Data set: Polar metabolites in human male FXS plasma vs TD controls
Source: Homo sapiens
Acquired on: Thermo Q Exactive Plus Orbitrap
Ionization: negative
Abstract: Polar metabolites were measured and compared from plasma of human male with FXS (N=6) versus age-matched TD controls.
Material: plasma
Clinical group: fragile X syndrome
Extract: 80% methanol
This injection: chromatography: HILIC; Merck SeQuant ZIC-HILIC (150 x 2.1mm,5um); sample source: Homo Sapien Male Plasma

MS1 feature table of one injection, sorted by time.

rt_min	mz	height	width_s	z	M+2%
8.04	79.956	4.7e5	6	-	-
8.04	148.990	4.1e5	18	-	-
8.04	132.065	3.5e5	9	-	-
8.04	123.008	2.4e5	61	-	-
8.04	280.979	1.6e5	13	-	-
8.04	182.031	1.2e5	10	-	-
8.04	227.115	1.1e5	9	-	-
8.04	92.046	1.1e5	10	-	-
8.04	140.034	8.3e4	14	-	-
8.04	236.105	7.9e4	34	-	-
8.05	401.076	5.0e5	11	1	-
8.05	293.176	3.7e5	33	1	-
8.05	444.086	1.2e5	13	-	-
8.05	358.957	6.9e4	16	-	-
8.05	490.978	6.8e4	13	1	-
8.05	473.240	6.3e4	21	-	-
8.06	95.012	5.7e5	9	-	-
8.06	73.028	5.4e5	53	-	-
8.06	141.018	3.6e5	17	-	-
8.06	360.011	3.5e5	15	-	-
8.06	180.059	3.3e5	20	-	-
8.06	546.173	2.8e5	13	-	-
8.06	383.065	2.6e5	14	1	-
8.06	417.188	2.3e5	21	-	-
8.06	177.040	2.1e5	20	-	-
8.06	282.034	1.7e5	11	-	-
8.06	89.036	1.2e5	7	-	-
8.06	217.037	1.2e5	7	-	-
8.06	248.080	9.5e4	16	-	-
8.06	298.156	8.0e4	34	-	-
8.06	322.113	7.9e4	9	-	-
8.06	237.061	7.1e4	16	-	-
8.06	437.988	6.6e4	14	-	-
8.07	269.088	6.4e4	13	-	-
8.09	91.029	7.1e5	4	-	-
8.09	83.012	6.6e5	27	-	-
8.09	187.072	5.6e5	14	-	-
8.09	196.054	5.4e5	16	-	-
8.09	78.965	4.7e5	67	-	-
8.09	445.083	4.3e5	13	1	-
8.09	106.980	4.0e5	28	-	-
8.09	227.103	3.0e5	17	-	-
8.09	116.927	1.9e5	38	-	-
8.09	180.033	1.6e5	16	-	-
8.09	211.073	1.6e5	24	-	-
8.09	300.120	1.5e5	11	-	-
8.09	111.055	1.3e5	11	-	-
8.09	363.004	1.1e5	16	-	-
8.09	136.039	1.1e5	40	-	-
8.09	228.107	8.9e4	4	1	-
8.09	407.167	8.4e4	9	-	-
8.09	94.950	8.0e4	23	-	-
8.09	346.056	6.9e4	14	-	-
8.09	243.030	6.4e4	6	-	-
8.11	237.091	5.8e5	22	-	-
8.11	133.051	5.5e5	4	-	-
8.11	124.001	2.5e5	4	-	-
8.11	147.067	2.1e5	6	-	-
8.11	212.075	1.6e5	53	-	-
8.11	123.901	1.1e5	6	-	-
8.11	341.009	6.3e4	7	-	-
8.14	97.028	5.8e5	31	-	-
8.14	162.048	5.4e5	41	-	-
8.14	167.043	4.7e5	16	-	-
8.14	367.082	4.4e5	10	-	-
8.14	124.001	3.5e5	11	-	-
8.14	403.103	2.6e5	9	1	-
8.14	145.004	1.5e5	10	-	-
8.14	126.027	1.3e5	37	-	-
8.14	109.028	1.1e5	11	-	-
8.14	239.064	9.3e4	7	-	-
8.14	460.026	1.2e5	11	1	-
8.16	146.058	5.9e5	14	-	-
8.16	382.048	5.5e5	10	1	-
8.16	304.071	4.5e5	9	-	-
8.16	87.044	4.4e5	18	-	-
8.16	126.010	4.3e5	13	-	-
8.16	166.017	3.9e5	21	-	-
8.16	383.100	3.2e5	10	1	89
8.16	96.984	2.7e5	64	-	-
8.16	99.044	2.6e5	34	-	-
8.16	108.011	1.7e5	11	-	-
8.16	459.170	1.4e5	10	1	-
8.16	258.110	1.0e5	12	-	-
8.16	143.070	1.0e5	17	-	-
8.16	82.945	1.0e5	16	-	-
8.16	356.150	8.3e4	13	1	-
8.16	382.104	7.7e4	13	-	-
8.16	288.076	6.8e4	9	-	-
8.16	292.059	7.2e5	10	1	-
8.16	481.165	1.2e5	11	1	-
8.18	121.028	6.1e5	18	-	-
8.18	101.071	5.0e5	13	-	-
8.18	170.045	4.7e5	18	-	-
8.18	286.060	4.6e5	11	1	5
8.18	397.005	2.4e5	16	-	-
8.18	320.027	1.5e5	16	1	-
8.18	364.038	9.8e4	9	-	-
8.18	234.025	9.4e4	10	-	-
8.18	475.147	8.6e4	10	1	-
8.18	298.972	6.4e4	4	-	-
8.19	432.129	2.4e5	10	1	14
8.19	321.024	1.2e5	13	-	-
8.19	460.110	1.1e5	9	-	-
8.21	271.004	8.0e5	9	1	9
8.21	91.029	6.6e5	7	-	-
8.21	125.034	5.3e5	16	-	-
8.21	125.006	4.6e5	14	-	-
8.21	290.088	2.6e5	15	-	-
8.21	125.003	2.5e5	11	-	-
8.21	308.099	2.4e5	11	-	-
8.21	144.029	2.2e5	10	-	-
8.21	151.050	2.1e5	23	-	-
8.21	84.044	2.0e5	14	-	-
8.21	199.170	2.0e5	54	-	-
8.21	184.062	1.9e5	13	-	-
8.21	191.056	1.8e5	28	-	-
8.21	108.044	1.7e5	53	-	-
8.21	183.067	1.7e5	9	-	-
8.21	378.994	1.5e5	16	-	-
8.21	335.095	1.5e5	13	-	-
8.21	107.036	1.2e5	9	-	-
8.21	200.093	1.1e5	10	-	-
8.21	110.043	9.5e4	10	-	-
8.21	136.039	8.4e4	13	-	-
8.21	436.113	8.3e4	11	-	-
8.21	139.039	8.0e4	6	-	-
8.23	96.008	1.7e5	10	-	-
8.23	145.044	1.5e5	10	-	-
8.23	123.962	1.3e5	11	-	-
8.23	193.072	1.2e5	9	-	-
8.23	146.024	1.1e5	28	-	-
8.23	218.067	1.0e5	7	-	-
8.23	249.022	1.0e5	11	-	-
8.23	145.073	1.0e5	7	-	-
8.23	99.055	8.1e4	10	-	-
8.23	166.050	7.5e4	6	-	-
8.23	398.004	6.8e4	14	-	-
8.23	259.057	1.1e5	13	-	-
8.25	453.928	2.0e5	9	-	-
8.25	311.110	1.8e5	9	-	-
8.25	123.993	1.3e5	6	-	-
8.25	299.969	8.3e4	7	-	-
8.25	164.071	6.8e4	6	-	-
8.26	297.973	5.2e5	10	-	-
8.26	384.045	7.3e4	11	-	-
8.28	91.029	7.8e5	4	-	-
8.28	113.034	7.7e5	11	-	-
8.28	158.008	5.6e5	10	-	-
8.28	114.018	4.7e5	11	-	-
8.28	94.982	2.3e5	11	-	-
8.28	273.008	2.1e5	11	1	-
8.28	138.066	1.8e5	7	-	-
8.28	111.055	1.3e5	14	-	-
8.28	151.039	1.2e5	21	-	-
8.28	155.946	1.1e5	9	-	-
8.28	299.097	8.8e4	9	-	-
8.28	375.950	6.4e5	10	1	14
8.28	487.179	5.9e5	7	1	5
8.28	237.049	3.7e5	7	-	-
8.28	362.064	1.3e5	7	-	-
8.28	405.100	7.6e4	9	-	-
8.30	190.035	6.0e5	10	-	-
8.30	328.047	4.7e5	11	-	-
8.30	120.065	4.6e5	61	-	-
8.30	266.088	3.0e5	9	-	-
8.30	139.006	2.7e5	36	-	-
8.30	200.056	2.5e5	20	-	-
8.30	146.045	2.1e5	13	-	-
8.30	94.976	2.0e5	9	-	-
8.30	94.976	1.9e5	14	-	-
8.30	214.073	1.7e5	9	-	-
8.30	188.103	1.7e5	9	-	-
8.30	305.012	1.6e5	6	-	-
8.30	173.056	1.3e5	13	-	-
8.30	103.998	1.3e5	20	-	-
8.30	103.002	1.2e5	13	-	-
8.30	144.066	1.1e5	53	-	-
8.30	253.083	1.1e5	12	-	-
8.30	148.014	1.1e5	45	-	-
8.30	156.056	1.0e5	9	-	-
8.30	145.097	9.4e4	6	-	-
8.30	203.056	8.5e4	10	-	-
8.30	181.071	8.4e4	7	-	-
8.30	293.099	7.7e4	6	-	-
8.30	271.094	6.4e4	14	-	-
8.30	235.072	6.3e4	9	-	-
8.31	236.056	1.1e5	7	-	-
8.31	484.880	1.1e5	20	1	22
8.31	473.163	1.0e5	6	1	-
8.31	456.984	7.2e4	14	-	-
8.32	171.077	7.1e5	6	-	-
8.32	152.001	6.1e5	26	-	-
8.32	191.019	5.9e5	10	-	-
8.32	170.996	5.1e5	38	-	-
8.32	467.010	4.4e5	4	1	11
8.32	339.200	4.2e5	9	1	-
8.32	216.064	3.6e5	6	-	-
8.32	193.035	3.2e5	10	-	-
8.32	243.018	3.1e5	7	-	-
